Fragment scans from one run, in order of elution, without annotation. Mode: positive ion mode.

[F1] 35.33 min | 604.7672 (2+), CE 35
244.138:15 260.160:9 261.161:7 278.081:16 315.094:15 389.226:8 406.257:59 446.154:14 485.228:9 519.508:8 521.327:7 530.472:45 557.936:18 575.235:11 582.220:9 587.502:21 596.024:22 634.389:12 635.448:7 690.304:10 746.627:8 763.409:26 764.492:11 770.575:8 785.275:13 786.241:16 803.318:100 804.450:31 894.436:19 895.449:12 931.395:40 932.344:14 965.450:29 966.567:15 1059.477:37 1060.654:19

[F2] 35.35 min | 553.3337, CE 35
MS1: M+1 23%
197.162:2 227.138:5 244.119:100 310.290:4 343.208:25 379.275:3 407.362:4 440.298:3 491.065:5 535.534:3 536.439:5

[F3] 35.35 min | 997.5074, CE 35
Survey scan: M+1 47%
314.323:2 363.265:3 446.304:2 474.240:20 476.302:2 524.390:2 571.389:6 634.594:1 652.497:2 656.533:17 667.494:2 684.459:100 719.093:1 735.343:1 781.477:4 789.513:5 832.431:1 935.510:1 961.533:1 979.512:3 980.499:3

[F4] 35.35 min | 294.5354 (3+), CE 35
128.999:15 130.025:7 136.011:49 147.007:7 185.299:6 197.172:17 225.050:4 242.173:5 247.692:10 249.180:8 263.873:88 264.969:9 272.821:90 273.997:5 274.942:5 276.987:8 278.112:39 280.663:4 320.520:29 329.391:38 338.073:5 368.535:4 377.505:100 385.986:6 387.931:4 388.531:6 398.408:21 399.412:5 416.342:7 433.119:30 434.063:3 494.393:14 495.514:4 511.415:5 607.451:28 608.570:8

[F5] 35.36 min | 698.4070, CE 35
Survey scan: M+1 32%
294.226:3 312.310:9 318.282:4 351.122:1 365.101:3 381.196:2 383.243:13 454.297:8 464.263:11 482.364:95 510.349:3 528.329:100 579.305:2 620.381:5 621.222:1 626.612:2 631.447:1 640.980:1 648.561:3 649.387:4 654.268:4 654.942:2 659.925:2 660.637:2 663.166:3 679.167:1 680.274:12 681.269:2 685.930:7 686.707:2 688.659:1

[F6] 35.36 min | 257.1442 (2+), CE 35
85.940:5 119.943:4 137.814:2 165.984:9 207.191:2 223.260:5 234.187:100 235.332:2 248.174:6 251.151:61 252.215:3 263.114:44 264.183:2 348.290:2 353.313:2 366.246:18 382.275:12 400.180:63 401.321:3

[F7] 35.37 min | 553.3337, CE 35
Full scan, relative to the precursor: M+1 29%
227.113:5 244.178:100 310.195:6 343.215:26 379.325:3 407.293:3 440.358:5 491.151:2 535.253:2 536.298:7 540.781:1

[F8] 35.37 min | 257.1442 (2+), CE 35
86.004:5 120.014:5 138.005:1 166.054:8 207.118:3 223.139:2 234.142:100 234.775:6 248.110:4 251.131:54 252.282:1 263.146:44 348.337:2 366.266:19 382.362:11 400.243:56 401.290:2

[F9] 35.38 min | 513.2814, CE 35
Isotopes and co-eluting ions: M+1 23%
166.043:3 178.165:4 190.185:2 223.235:4 234.217:21 251.140:100 263.123:78 348.119:1 398.913:1 400.232:3 470.820:4 471.430:2 486.099:7 495.123:13 504.009:21

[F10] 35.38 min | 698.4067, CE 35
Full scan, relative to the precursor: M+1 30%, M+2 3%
294.205:2 312.166:7 318.355:4 365.251:1 383.313:11 454.384:5 464.350:10 482.332:100 510.366:2 528.297:87 579.145:2 614.472:1 626.529:1 649.447:2 654.673:2 660.075:2 680.357:9 685.901:2 686.746:1

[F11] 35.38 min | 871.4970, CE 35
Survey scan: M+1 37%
426.339:5 453.403:4 454.233:8 471.270:9 498.471:13 499.487:5 515.455:73 516.541:18 521.356:4 522.328:12 532.408:6 539.384:11 549.095:5 550.250:8 567.337:12 584.338:15 627.601:5 635.417:7 644.470:8 645.575:4 652.385:8 653.318:4 663.466:7 680.438:11 681.443:6 697.540:5 741.521:12 742.495:5 819.433:5 820.583:5 829.281:6 836.708:12 837.592:15 853.595:28 854.568:100 855.574:39

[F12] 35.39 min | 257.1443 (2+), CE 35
85.962:5 119.990:3 137.940:3 166.023:9 207.111:2 223.087:3 234.207:100 235.338:2 248.211:4 251.174:61 252.264:4 263.125:52 264.235:2 348.347:2 353.354:2 366.186:18 367.182:1 382.288:13 400.206:65 401.290:4

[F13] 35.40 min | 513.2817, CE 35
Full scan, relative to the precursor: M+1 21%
166.022:3 178.092:2 207.145:1 223.093:3 234.161:20 251.195:100 263.120:88 348.394:2 400.408:2 471.096:8 485.934:5 495.148:14 503.981:17

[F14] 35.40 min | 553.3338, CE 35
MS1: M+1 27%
227.131:5 244.087:100 310.191:4 343.175:26 379.215:2 407.227:3 440.328:5 535.376:4 536.408:6

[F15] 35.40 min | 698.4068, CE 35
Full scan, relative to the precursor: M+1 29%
294.314:5 312.207:7 318.194:3 365.216:2 381.203:1 383.298:9 454.264:6 464.353:12 482.288:100 510.393:2 528.355:93 579.421:1 620.240:2 659.804:1 663.639:1 678.633:1 680.301:11 681.538:1 686.029:3

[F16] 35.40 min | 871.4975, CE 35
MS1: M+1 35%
453.144:5 454.194:5 471.320:9 498.430:12 515.422:74 516.523:17 521.565:6 522.358:10 523.255:4 532.228:4 539.394:8 540.338:3 549.577:5 550.391:6 556.317:6 566.782:6 567.399:7 584.310:13 635.388:9 644.480:8 652.402:5 662.639:4 663.372:7 680.464:11 697.443:8 741.457:8 742.551:4 758.692:4 819.525:4 829.522:3 836.584:8 837.488:11 838.494:4 853.516:21 854.562:100 855.591:40

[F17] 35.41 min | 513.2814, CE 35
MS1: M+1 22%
165.925:3 178.193:3 207.184:1 223.218:4 234.201:21 251.124:100 263.105:87 330.278:1 348.309:2 400.150:2 470.974:4 485.807:2 486.481:2 495.145:9 503.993:9

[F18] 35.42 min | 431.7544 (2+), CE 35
128.981:2 183.026:3 211.065:5 230.288:1 248.128:6 309.050:4 317.882:14 326.607:4 327.305:2 361.304:3 366.269:8 367.006:4 372.383:2 375.287:67 375.911:21 381.531:6 400.927:4 414.187:3 422.971:100 423.937:2 474.204:2 502.365:5 524.388:10 587.451:2 598.452:2 615.400:35 616.498:9 630.542:2 634.438:3 635.407:6 652.392:25 653.531:6 743.482:28 744.524:11 749.438:17 750.560:7

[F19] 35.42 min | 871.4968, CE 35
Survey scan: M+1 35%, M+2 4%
341.258:5 358.222:6 401.275:4 436.323:5 453.288:5 454.179:4 471.293:8 498.340:16 499.355:4 515.445:73 516.537:17 522.275:10 538.694:4 539.415:6 549.697:6 550.431:4 567.354:8 584.300:19 585.400:3 635.508:5 644.497:9 645.448:4 652.392:5 663.013:5 663.630:4 680.446:10 697.431:10 741.572:10 742.587:4 819.640:4 836.513:10 837.547:12 838.597:7 853.517:21 854.551:100 855.560:42

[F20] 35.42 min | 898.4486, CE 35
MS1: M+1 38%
324.277:1 411.383:1 437.329:2 455.342:1 472.331:3 506.288:2 524.342:9 525.324:2 550.462:1 552.466:7 553.523:1 569.393:69 570.463:15 633.360:1 634.871:1 635.555:2 638.555:3 639.423:3 653.372:7 654.505:2 656.388:71 657.476:16 661.369:2 738.343:2 748.442:17 749.408:5 766.446:100 767.434:29 862.437:1 863.473:2 880.425:12 881.457:13 882.493:2

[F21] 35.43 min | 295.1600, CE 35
118.988:3 121.129:2 129.007:3 130.075:2 132.114:2 136.037:100 147.080:2 165.999:2 197.122:3 224.967:2 242.204:1 249.079:22 250.136:5 272.808:26 275.204:3 277.059:12 278.077:76 289.120:2

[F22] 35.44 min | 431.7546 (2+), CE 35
129.029:1 183.087:3 211.111:5 248.260:4 309.009:3 317.903:14 326.577:3 361.380:3 366.522:11 372.287:2 375.409:86 381.212:9 389.217:1 401.045:4 413.194:2 413.981:3 422.961:100 502.264:5 524.405:9 525.433:2 587.482:3 598.429:3 599.409:1 615.369:30 616.442:6 630.605:2 634.536:3 635.424:7 636.548:1 652.395:16 653.464:5 731.479:1 743.481:28 744.560:12 749.538:18 750.512:6

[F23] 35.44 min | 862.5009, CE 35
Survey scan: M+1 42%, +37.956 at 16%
339.267:2 388.174:2 389.171:10 390.048:2 405.328:6 474.348:10 485.364:2 501.259:4 502.315:36 515.361:3 524.414:12 533.444:1 570.422:3 580.532:2 587.397:30 597.584:5 598.386:22 615.439:87 617.947:1 630.528:3 634.486:5 635.541:6 652.422:7 725.658:4 730.748:1 743.461:100 748.714:1 749.525:6 761.671:2 782.483:5 800.519:6 808.486:10 826.549:5 827.554:3 844.545:88 845.580:3

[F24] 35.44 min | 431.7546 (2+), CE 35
129.092:2 211.031:3 248.132:5 309.104:2 317.946:9 326.803:8 339.296:2 366.266:6 366.963:4 372.501:4 375.431:82 376.435:3 381.531:5 389.321:2 401.086:5 413.810:2 423.007:100 423.923:7 502.269:8 503.347:2 524.373:8 587.313:3 598.436:3 615.334:31 616.411:9 617.343:2 634.504:4 635.445:6 636.530:3 652.444:24 653.500:7 743.459:30 744.441:12 745.487:2 749.531:21 750.575:5

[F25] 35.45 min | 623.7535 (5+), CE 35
405.956:35 550.516:16 558.171:7 568.118:7 570.454:17 577.503:80 594.776:7 596.676:6 601.662:17 604.502:11 667.778:17 676.124:9 676.879:11 682.299:28 698.541:7 699.260:6 709.958:31 710.588:13 713.559:11 714.473:18 725.973:7 731.901:10 736.393:12 737.235:7 739.045:7 739.807:6 755.292:18 763.628:9 769.573:100 770.682:6 810.576:50 811.585:17 820.289:8 1903.993:9 1928.765:10 1988.434:19

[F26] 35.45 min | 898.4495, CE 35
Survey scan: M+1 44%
324.179:1 411.086:2 437.277:2 455.481:2 472.287:4 473.358:1 506.092:1 524.376:10 525.431:4 550.652:1 551.633:1 552.454:7 553.498:4 569.354:77 570.454:26 635.351:3 636.376:2 638.320:3 639.391:4 640.467:1 653.390:8 654.460:4 656.393:70 657.381:27 661.301:3 662.358:1 748.415:19 749.421:10 766.477:100 767.432:52 862.819:1 863.529:1 880.440:12 881.443:16 882.496:4

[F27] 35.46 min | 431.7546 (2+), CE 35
129.171:1 211.129:4 226.122:1 248.099:5 317.804:14 326.841:4 361.245:2 366.515:12 372.387:6 375.434:71 381.377:5 400.742:4 401.416:2 405.286:1 413.377:1 414.216:3 422.972:100 423.937:2 502.405:4 524.290:9 525.286:2 587.430:3 598.507:4 615.385:31 616.440:10 630.564:2 634.487:3 635.406:6 652.443:22 653.469:7 731.484:1 743.478:31 744.556:6 749.472:17 750.561:6 761.529:1

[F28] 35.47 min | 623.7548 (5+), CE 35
405.963:23 547.221:7 550.533:15 568.192:5 570.595:13 577.470:61 596.776:7 601.509:14 602.347:5 604.443:7 639.375:6 667.699:9 668.375:6 676.437:16 682.399:25 698.847:7 710.102:28 713.707:11 714.597:10 731.588:6 736.460:11 739.285:7 740.086:6 755.123:23 755.979:5 769.551:96 770.422:7 810.610:37 811.581:14 820.339:8 1947.274:13 1976.621:100 1979.170:6 1981.881:15 1994.582:88 1996.747:10

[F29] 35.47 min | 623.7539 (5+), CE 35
405.967:39 407.015:7 550.450:12 557.947:10 568.211:9 570.520:9 573.056:8 577.568:62 584.070:7 596.776:6 601.828:16 667.431:10 668.275:15 676.261:17 682.306:30 698.820:7 710.019:42 713.426:11 714.468:15 736.466:15 755.078:40 756.247:6 763.497:14 769.523:100 770.410:12 810.568:45 811.485:19 820.777:6 1861.460:9 1884.521:16 1909.054:38 1948.894:23 1962.202:28 1980.471:7 1988.206:6 1989.649:29

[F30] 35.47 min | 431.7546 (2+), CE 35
129.005:3 211.055:6 248.301:2 308.952:2 317.892:15 326.834:8 366.427:11 367.487:1 372.445:3 375.451:90 376.417:4 381.506:9 388.304:2 401.111:5 414.006:3 423.040:100 423.910:11 502.382:8 503.317:2 524.466:8 525.451:3 587.409:4 598.527:2 615.374:28 616.431:11 630.412:1 634.740:3 635.500:6 636.334:2 652.497:19 653.671:5 743.472:32 744.507:15 745.418:2 749.467:16 750.545:8

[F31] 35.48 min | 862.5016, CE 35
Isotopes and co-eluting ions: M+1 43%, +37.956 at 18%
321.395:1 339.376:2 361.344:1 387.458:1 389.171:11 390.231:2 405.258:5 433.151:1 474.325:9 485.386:3 501.010:5 502.386:32 515.296:3 524.469:11 533.337:1 570.364:4 580.467:2 587.387:28 597.489:4 598.430:19 615.387:87 617.421:1 630.414:5 634.534:5 635.570:7 652.407:9 725.492:4 743.450:100 749.466:8 761.565:4 782.637:3 800.466:6 808.634:7 826.498:4 827.582:3 844.559:91

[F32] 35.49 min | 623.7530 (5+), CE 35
405.996:35 495.105:5 547.421:6 550.409:11 558.042:7 568.107:15 570.432:15 573.403:10 577.450:60 584.017:6 594.548:6 601.724:19 604.359:11 668.045:20 676.130:16 676.886:8 682.583:22 710.017:29 710.684:10 713.715:16 714.457:18 725.819:7 726.550:6 731.662:8 736.668:16 738.997:7 739.698:8 754.734:8 755.368:21 756.376:5 763.775:6 769.689:100 810.556:43 811.595:18 1985.809:29 1987.213:10

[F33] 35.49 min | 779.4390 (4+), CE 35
557.871:7 596.821:8 667.864:13 698.746:10 699.527:5 706.338:7 709.930:6 725.877:16 731.678:9 760.126:6 763.655:22 769.588:100 810.613:48 811.639:18 820.393:11 859.874:6 908.973:7 909.679:8 923.625:8 946.087:7 986.551:7 1001.481:37 1002.428:8 1114.629:6 1115.639:4 1153.239:6 1154.070:7 1855.980:4 1950.236:5 1956.988:4 1960.175:5 1962.769:9 1965.032:4 1978.414:8 1984.997:6 1998.535:4

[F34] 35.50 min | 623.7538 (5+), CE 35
405.933:29 550.552:10 567.988:9 568.731:5 570.418:14 577.526:75 594.747:5 596.791:5 601.809:20 604.317:7 667.740:13 668.566:8 676.243:13 677.003:5 682.040:15 682.716:12 709.914:29 710.745:10 713.784:19 714.654:12 725.875:6 731.921:6 736.424:13 739.157:12 754.873:15 755.721:16 764.329:5 769.683:100 810.597:43 811.560:15 820.201:6 1817.112:29 1919.411:6 1993.234:15 1996.733:25 1998.014:5

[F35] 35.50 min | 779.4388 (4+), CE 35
405.947:6 557.812:6 558.573:8 596.398:5 667.816:10 698.830:9 709.913:7 725.536:5 726.294:4 731.946:8 739.286:5 755.069:4 763.493:17 769.585:100 810.546:48 811.481:19 812.514:4 820.000:4 820.754:5 821.623:5 857.874:4 909.336:15 923.614:6 933.199:5 946.190:8 1001.348:30 1002.323:10 1022.652:6 1114.636:7 1153.712:12 1154.634:4 1914.750:7 1967.325:15 1973.736:5 1975.123:5 1977.769:15

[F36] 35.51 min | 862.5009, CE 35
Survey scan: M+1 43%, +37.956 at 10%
292.169:2 321.244:2 339.280:2 372.360:2 388.102:2 389.187:11 405.359:5 433.332:2 474.425:11 484.373:2 501.810:10 502.447:29 515.359:4 524.371:11 533.304:2 570.353:5 587.368:26 597.499:3 598.449:27 615.379:95 617.504:3 630.477:5 634.445:6 635.421:7 652.436:5 725.696:2 743.411:100 749.331:6 761.493:2 782.475:2 800.589:6 808.371:11 826.578:2 827.583:5 844.539:90 845.422:2

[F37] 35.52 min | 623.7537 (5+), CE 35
406.009:56 462.555:8 550.382:22 568.258:17 570.396:16 572.928:8 577.545:100 594.756:9 596.655:9 601.658:20 604.323:18 667.764:18 668.676:10 676.229:17 682.416:36 709.469:8 710.152:51 713.463:18 714.459:36 725.676:13 736.139:14 736.808:15 739.023:11 754.936:29 755.592:23 760.155:11 763.574:8 769.322:97 770.001:56 810.528:63 811.556:24 820.866:17 1971.403:9 1972.330:43 1986.274:14 1988.356:14

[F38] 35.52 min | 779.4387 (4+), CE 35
558.124:13 668.337:13 682.304:6 698.611:6 725.769:15 731.827:12 755.022:8 760.298:9 763.534:17 764.390:9 769.392:100 770.049:39 810.563:54 811.510:25 820.304:10 909.452:15 923.608:9 924.642:6 932.781:7 946.301:6 951.991:6 986.576:6 1001.477:42 1002.365:13 1022.713:6 1114.615:7 1153.515:12 1154.364:9 1888.844:11 1903.072:11 1929.075:18 1969.817:9 1974.061:11 1991.940:18 1993.452:45 1999.154:9

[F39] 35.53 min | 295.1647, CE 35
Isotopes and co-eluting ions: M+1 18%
119.030:3 121.034:2 132.015:2 136.040:100 236.129:1 249.080:25 250.099:5 260.042:1 272.724:2 277.180:14 278.098:75

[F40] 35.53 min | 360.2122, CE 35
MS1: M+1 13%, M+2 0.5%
131.995:13 133.008:2 201.166:1 211.037:4 211.947:1 229.035:26 230.052:4 279.197:1 324.073:4 325.088:2 342.119:100 343.123:41

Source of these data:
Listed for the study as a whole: food metagenome, blank sample
Acquired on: LTQ-FT (Thermo Fisher Scientific)
This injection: organism: food metagenome; food: Cheeses (processed)
Data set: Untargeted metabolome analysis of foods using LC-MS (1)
